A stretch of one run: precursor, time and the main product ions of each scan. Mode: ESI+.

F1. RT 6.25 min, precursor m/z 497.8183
89.061 | 200; 107.086 | 181; 133.086 | 236; 177.111 | 231; 191.106 | 266; 224.200 | 203; 233.072 | 212; 313.275 | 1000; 323.254 | 733; 324.254 | 241; 341.262 | 181; 393.208 | 148; 481.261 | 224; 495.269 | 150

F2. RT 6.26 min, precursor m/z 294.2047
112.037 | 191; 146.011 | 30; 223.143 | 30; 223.166 | 40; 241.148 | 58; 250.204 | 28; 266.181 | 112; 267.182 | 70; 268.176 | 31; 283.170 | 26; 284.189 | 39; 285.198 | 49; 294.203 | 1000

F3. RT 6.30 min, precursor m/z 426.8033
90.056 | 438; 223.138 | 96; 241.149 | 150; 259.156 | 215; 266.180 | 540; 284.191 | 904; 285.194 | 164; 302.200 | 744; 303.204 | 112; 310.168 | 735; 311.172 | 110; 328.179 | 1000; 329.184 | 204; 346.189 | 236

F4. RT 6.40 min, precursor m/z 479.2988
120.968 | 25; 155.069 | 34; 171.067 | 25; 195.004 | 72; 313.274 | 191; 314.278 | 65; 415.224 | 68; 416.229 | 26; 433.230 | 420; 434.237 | 177; 435.237 | 50; 476.273 | 40; 477.282 | 32; 479.297 | 1000

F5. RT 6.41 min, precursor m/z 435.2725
156.075 | 45; 243.119 | 42; 316.191 | 134; 317.188 | 68; 378.154 | 39; 435.272 | 1000

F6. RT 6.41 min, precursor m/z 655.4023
165.091 | 15; 316.190 | 14; 653.410 | 10; 655.403 | 1000

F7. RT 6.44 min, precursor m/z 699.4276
316.181 | 63; 699.428 | 1000

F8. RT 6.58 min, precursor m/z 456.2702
89.062 | 50; 121.065 | 96; 133.087 | 55; 165.092 | 40; 177.113 | 35; 199.096 | 28; 233.191 | 55; 363.178 | 28; 407.205 | 44; 451.229 | 35; 453.261 | 108; 453.761 | 116; 454.263 | 33; 456.270 | 1000

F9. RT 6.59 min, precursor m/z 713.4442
713.445 | 1000

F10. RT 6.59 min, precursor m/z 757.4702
754.520 | 6; 757.471 | 1000

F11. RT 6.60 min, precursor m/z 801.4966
133.087 | 8; 277.217 | 6; 798.549 | 7; 801.497 | 1000

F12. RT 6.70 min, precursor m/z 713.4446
713.444 | 1000

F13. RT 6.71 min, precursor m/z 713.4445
713.444 | 1000

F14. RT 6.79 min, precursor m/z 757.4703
757.470 | 1000

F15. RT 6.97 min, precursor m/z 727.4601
727.362 | 18; 727.459 | 1000

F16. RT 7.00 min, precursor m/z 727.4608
89.062 | 13; 184.072 | 14; 208.886 | 12; 344.211 | 17; 727.462 | 1000

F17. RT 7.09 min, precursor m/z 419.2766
137.061 | 258; 149.097 | 95; 149.136 | 43; 155.012 | 76; 161.098 | 41; 165.093 | 426; 166.096 | 52; 177.096 | 58; 189.092 | 42; 191.106 | 63; 203.110 | 72; 205.126 | 85; 217.122 | 48; 419.276 | 1000

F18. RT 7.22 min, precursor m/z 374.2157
169.038 | 56; 195.087 | 52; 221.064 | 62; 223.079 | 1000; 224.081 | 94; 225.076 | 64; 250.089 | 610; 251.097 | 54; 262.089 | 42; 277.125 | 51; 288.142 | 48; 374.212 | 113

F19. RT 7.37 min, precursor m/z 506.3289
208.040 | 69; 488.320 | 1000; 489.323 | 375; 490.327 | 120

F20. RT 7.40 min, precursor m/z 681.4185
681.343 | 52; 681.417 | 1000

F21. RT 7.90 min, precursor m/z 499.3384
441.225 | 41; 481.339 | 24; 497.282 | 176; 499.338 | 1000

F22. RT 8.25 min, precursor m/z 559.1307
223.063 | 69; 225.059 | 79; 281.048 | 40; 300.064 | 49; 301.058 | 46; 301.211 | 264; 356.072 | 45; 357.069 | 163; 358.065 | 53; 559.129 | 1000

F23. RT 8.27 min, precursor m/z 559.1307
209.030 | 35; 223.067 | 49; 225.056 | 58; 277.209 | 37; 282.054 | 33; 285.007 | 38; 287.003 | 33; 301.067 | 37; 301.211 | 128; 302.224 | 38; 357.068 | 76; 358.070 | 43; 559.130 | 1000

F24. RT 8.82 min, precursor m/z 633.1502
223.063 | 95; 224.066 | 60; 225.055 | 46; 285.014 | 61; 286.014 | 33; 287.009 | 34; 301.066 | 39; 355.073 | 85; 356.069 | 65; 357.071 | 122; 358.066 | 49; 361.028 | 50; 373.098 | 43; 633.150 | 1000

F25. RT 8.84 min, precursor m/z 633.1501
223.066 | 58; 224.062 | 43; 282.053 | 41; 283.050 | 36; 285.013 | 48; 287.010 | 68; 300.064 | 34; 301.066 | 39; 355.071 | 77; 356.073 | 53; 357.069 | 125; 358.072 | 44; 373.099 | 34; 633.150 | 1000

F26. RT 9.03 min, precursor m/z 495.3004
184.890 | 68; 187.041 | 120; 492.367 | 58; 493.314 | 451; 495.298 | 1000

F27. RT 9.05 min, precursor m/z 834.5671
184.076 | 33; 255.218 | 25; 834.570 | 1000

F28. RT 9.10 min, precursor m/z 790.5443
89.063 | 87; 117.094 | 48; 161.128 | 50; 166.090 | 49; 619.489 | 68; 790.544 | 1000

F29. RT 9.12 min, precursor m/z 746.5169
184.074 | 36; 256.820 | 15; 308.291 | 32; 746.518 | 1000

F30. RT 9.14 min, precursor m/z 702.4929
663.453 | 49; 702.493 | 1000

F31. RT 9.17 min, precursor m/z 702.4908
254.831 | 18; 664.464 | 33; 702.491 | 1000

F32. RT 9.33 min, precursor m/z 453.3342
138.129 | 40; 166.125 | 44; 170.154 | 44; 184.890 | 116; 187.037 | 1000; 188.041 | 70; 450.294 | 129; 451.291 | 41; 453.331 | 59

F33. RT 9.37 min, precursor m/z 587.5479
184.890 | 33; 354.079 | 42; 558.026 | 42; 587.549 | 1000

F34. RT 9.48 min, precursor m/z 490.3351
80.949 | 38; 184.893 | 29; 187.042 | 62; 203.111 | 34; 208.045 | 174; 209.046 | 44; 353.340 | 33; 453.330 | 31; 490.335 | 1000

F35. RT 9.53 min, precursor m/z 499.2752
184.889 | 137; 497.286 | 84; 499.273 | 1000

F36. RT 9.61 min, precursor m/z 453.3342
184.892 | 65; 187.037 | 1000; 188.041 | 93; 450.292 | 111; 453.333 | 122

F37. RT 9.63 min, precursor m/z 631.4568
242.850 | 36; 317.205 | 36; 355.075 | 43; 629.462 | 44; 631.453 | 1000

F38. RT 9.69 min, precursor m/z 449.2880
184.889 | 118; 187.037 | 240; 242.843 | 37; 447.272 | 51; 449.288 | 1000

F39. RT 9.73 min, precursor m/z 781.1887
223.063 | 41; 281.051 | 34; 282.049 | 34; 297.090 | 37; 299.064 | 65; 341.018 | 46; 355.071 | 85; 356.073 | 54; 357.069 | 110; 358.071 | 38; 359.029 | 42; 361.029 | 48; 371.102 | 55; 781.187 | 1000

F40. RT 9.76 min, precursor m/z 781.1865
223.062 | 76; 225.047 | 61; 281.053 | 111; 283.048 | 57; 299.063 | 61; 301.058 | 91; 355.071 | 194; 356.071 | 104; 357.068 | 159; 359.072 | 61; 360.035 | 60; 372.100 | 59; 373.094 | 59; 781.187 | 1000

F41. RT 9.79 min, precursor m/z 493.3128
80.949 | 77; 187.038 | 114; 242.849 | 40; 453.334 | 47; 490.337 | 47; 491.341 | 41; 493.313 | 1000

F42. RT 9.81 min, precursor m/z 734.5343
184.071 | 45; 436.289 | 60; 454.293 | 67; 455.301 | 39; 476.271 | 51; 477.294 | 36; 731.495 | 40; 732.510 | 42; 734.532 | 1000

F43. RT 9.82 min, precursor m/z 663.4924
343.221 | 37; 403.258 | 36; 421.269 | 166; 576.466 | 109; 577.464 | 76; 624.409 | 54; 627.429 | 85; 663.492 | 1000

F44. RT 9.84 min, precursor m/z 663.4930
128.034 | 57; 284.819 | 27; 343.221 | 41; 421.269 | 136; 422.272 | 58; 435.287 | 26; 576.458 | 120; 577.465 | 48; 626.424 | 28; 645.484 | 41; 663.492 | 1000

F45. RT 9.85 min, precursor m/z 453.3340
80.950 | 52; 184.892 | 106; 187.037 | 1000; 188.040 | 167; 243.849 | 47; 450.291 | 252; 453.334 | 100

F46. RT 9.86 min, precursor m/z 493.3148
90.979 | 71; 184.888 | 63; 187.038 | 195; 188.042 | 44; 196.864 | 42; 453.335 | 110; 491.312 | 82; 493.312 | 1000

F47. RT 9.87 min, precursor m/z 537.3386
138.908 | 48; 184.890 | 66; 196.864 | 42; 219.100 | 62; 221.080 | 43; 222.121 | 39; 223.098 | 39; 277.143 | 187; 281.297 | 56; 282.281 | 493; 283.290 | 125; 299.305 | 115; 499.271 | 89; 537.340 | 1000

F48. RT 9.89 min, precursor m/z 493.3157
187.038 | 324; 226.039 | 41; 453.333 | 79; 490.330 | 45; 491.342 | 44; 493.311 | 1000

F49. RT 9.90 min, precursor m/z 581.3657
192.068 | 42; 281.297 | 41; 282.279 | 120; 310.309 | 92; 324.286 | 45; 327.339 | 53; 342.774 | 53; 579.474 | 46; 581.365 | 1000

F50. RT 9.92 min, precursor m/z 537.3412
80.948 | 52; 82.947 | 43; 184.892 | 47; 216.923 | 73; 281.301 | 53; 282.280 | 280; 283.283 | 72; 284.814 | 37; 299.307 | 68; 499.272 | 33; 537.338 | 1000

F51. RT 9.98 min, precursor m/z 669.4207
158.083 | 104; 184.887 | 75; 201.164 | 47; 206.892 | 49; 216.926 | 49; 229.164 | 53; 339.269 | 118; 414.302 | 379; 415.306 | 107; 669.416 | 1000

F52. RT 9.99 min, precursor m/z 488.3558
80.950 | 74; 165.092 | 374; 181.069 | 68; 184.892 | 77; 242.851 | 57; 488.356 | 1000

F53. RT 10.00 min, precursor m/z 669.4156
135.116 | 43; 147.118 | 39; 149.135 | 42; 158.079 | 45; 201.165 | 62; 229.156 | 40; 321.259 | 68; 339.273 | 167; 340.272 | 41; 414.301 | 511; 415.297 | 89; 667.416 | 45; 669.419 | 1000

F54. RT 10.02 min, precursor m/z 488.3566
80.949 | 45; 165.092 | 562; 166.096 | 58; 177.091 | 68; 190.088 | 32; 205.122 | 49; 222.058 | 57; 429.355 | 37; 488.357 | 1000

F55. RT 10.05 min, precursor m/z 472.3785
165.091 | 115; 177.086 | 52; 184.888 | 86; 185.891 | 47; 206.080 | 90; 472.380 | 1000

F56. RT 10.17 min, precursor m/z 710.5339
196.868 | 42; 206.893 | 43; 216.924 | 61; 218.921 | 41; 454.295 | 47; 474.341 | 52; 707.163 | 76; 708.168 | 110; 710.533 | 1000

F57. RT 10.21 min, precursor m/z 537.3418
138.909 | 33; 206.892 | 28; 264.267 | 34; 282.280 | 182; 299.304 | 77; 381.798 | 39; 499.270 | 31; 534.503 | 32; 537.341 | 1000

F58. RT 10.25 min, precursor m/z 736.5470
64.981 | 39; 208.891 | 49; 216.925 | 60; 454.290 | 62; 474.333 | 61; 733.510 | 110; 736.548 | 1000

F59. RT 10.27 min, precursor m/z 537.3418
80.950 | 40; 281.295 | 53; 282.282 | 142; 283.280 | 41; 471.788 | 31; 534.498 | 34; 535.325 | 32; 537.339 | 1000

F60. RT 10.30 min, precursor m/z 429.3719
135.081 | 52; 137.096 | 101; 149.095 | 71; 163.114 | 115; 164.084 | 244; 165.092 | 1000; 166.094 | 144; 177.091 | 53; 187.111 | 50; 191.107 | 77; 205.122 | 142; 219.137 | 87; 427.303 | 66; 429.369 | 109

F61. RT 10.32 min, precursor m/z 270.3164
85.103 | 49; 102.130 | 78; 186.221 | 359; 254.250 | 57; 270.316 | 1000

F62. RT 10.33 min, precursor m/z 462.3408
80.951 | 30; 90.982 | 34; 208.889 | 30; 459.244 | 33; 460.341 | 31; 462.340 | 1000

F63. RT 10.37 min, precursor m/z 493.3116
82.946 | 37; 155.072 | 26; 184.890 | 31; 336.814 | 26; 453.349 | 29; 491.294 | 35; 493.312 | 1000

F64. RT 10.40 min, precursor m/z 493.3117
80.949 | 30; 171.061 | 28; 187.037 | 124; 491.308 | 41; 493.314 | 1000

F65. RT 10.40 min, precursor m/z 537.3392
206.895 | 28; 216.925 | 30; 281.297 | 26; 282.282 | 182; 283.283 | 50; 299.301 | 53; 318.794 | 36; 499.276 | 35; 534.507 | 56; 535.519 | 31; 537.339 | 1000

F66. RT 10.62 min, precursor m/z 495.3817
187.036 | 66; 493.314 | 1000; 495.381 | 378

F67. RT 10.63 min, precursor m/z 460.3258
90.977 | 22; 194.028 | 114; 195.035 | 99; 196.045 | 26; 460.325 | 1000

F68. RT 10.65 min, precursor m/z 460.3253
158.969 | 54; 184.890 | 25; 194.027 | 139; 195.032 | 45; 196.038 | 20; 457.319 | 30; 460.324 | 1000

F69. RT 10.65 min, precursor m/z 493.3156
165.095 | 25; 171.062 | 37; 184.891 | 33; 187.041 | 50; 188.037 | 25; 207.103 | 64; 318.792 | 54; 490.372 | 103; 491.317 | 35; 491.379 | 42; 493.314 | 1000

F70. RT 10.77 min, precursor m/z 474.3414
158.965 | 46; 208.042 | 88; 471.326 | 109; 472.320 | 74; 474.338 | 1000

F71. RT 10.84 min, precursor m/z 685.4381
216.924 | 6; 683.515 | 7; 685.436 | 1000

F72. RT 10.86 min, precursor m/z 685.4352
685.435 | 1000

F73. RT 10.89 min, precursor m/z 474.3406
90.978 | 10; 208.043 | 120; 209.049 | 95; 210.053 | 16; 471.328 | 20; 472.303 | 10; 474.340 | 1000

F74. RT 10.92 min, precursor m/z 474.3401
208.044 | 147; 209.050 | 71; 210.053 | 13; 471.328 | 6; 474.340 | 1000

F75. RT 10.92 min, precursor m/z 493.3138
127.038 | 29; 158.964 | 23; 187.039 | 74; 453.333 | 40; 490.373 | 349; 491.374 | 200; 493.313 | 1000

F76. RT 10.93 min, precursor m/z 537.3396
90.978 | 22; 281.296 | 21; 282.282 | 111; 283.283 | 20; 297.292 | 21; 499.278 | 33; 534.506 | 56; 535.313 | 20; 535.512 | 45; 537.340 | 1000

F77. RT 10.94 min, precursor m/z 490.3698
90.976 | 74; 158.964 | 57; 184.890 | 66; 487.315 | 61; 490.372 | 1000

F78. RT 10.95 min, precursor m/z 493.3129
90.979 | 54; 184.891 | 30; 187.037 | 45; 318.793 | 29; 453.337 | 37; 490.371 | 171; 491.372 | 153; 493.312 | 1000

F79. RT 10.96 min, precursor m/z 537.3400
256.256 | 24; 281.297 | 28; 282.279 | 140; 299.310 | 19; 534.505 | 60; 535.328 | 21; 535.509 | 25; 537.339 | 1000

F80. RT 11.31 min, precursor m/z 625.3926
370.180 | 83; 540.007 | 138; 558.017 | 46; 622.028 | 1000; 623.033 | 224; 625.391 | 588

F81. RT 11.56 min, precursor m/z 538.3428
281.297 | 214; 282.281 | 1000; 283.281 | 339; 299.305 | 308; 300.315 | 58; 538.343 | 720

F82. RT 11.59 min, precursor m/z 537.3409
281.295 | 56; 282.281 | 482; 283.283 | 95; 284.293 | 29; 299.306 | 143; 537.340 | 1000

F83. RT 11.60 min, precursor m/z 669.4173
669.417 | 1000

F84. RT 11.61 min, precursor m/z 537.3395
281.295 | 60; 282.281 | 280; 283.288 | 62; 299.306 | 58; 300.308 | 31; 534.507 | 14; 535.325 | 17; 537.341 | 1000

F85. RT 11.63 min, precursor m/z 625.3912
477.984 | 48; 540.002 | 119; 558.019 | 59; 622.028 | 1000; 623.033 | 252; 625.392 | 696

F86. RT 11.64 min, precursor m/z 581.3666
578.577 | 14; 581.366 | 1000

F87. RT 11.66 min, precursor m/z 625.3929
475.996 | 41; 477.989 | 79; 540.008 | 152; 622.029 | 1000; 623.030 | 292; 625.391 | 661

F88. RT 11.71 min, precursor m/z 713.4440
474.348 | 133; 475.349 | 33; 711.139 | 38; 713.444 | 1000

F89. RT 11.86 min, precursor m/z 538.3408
256.268 | 99; 281.293 | 221; 282.280 | 722; 283.280 | 129; 299.307 | 152; 499.271 | 67; 536.620 | 72; 538.343 | 1000

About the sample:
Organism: Homo sapiens
Instrument: maXis
Preparation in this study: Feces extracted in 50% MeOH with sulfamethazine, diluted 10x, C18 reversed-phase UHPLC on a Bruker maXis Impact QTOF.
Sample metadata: treatment: with buffer; method: C18 RP-UHPLC, Bruker maXis Impact; extract: 50% methanol; clinical group: HIV infection with opioid and methamphetamine addiction; material: feces
Data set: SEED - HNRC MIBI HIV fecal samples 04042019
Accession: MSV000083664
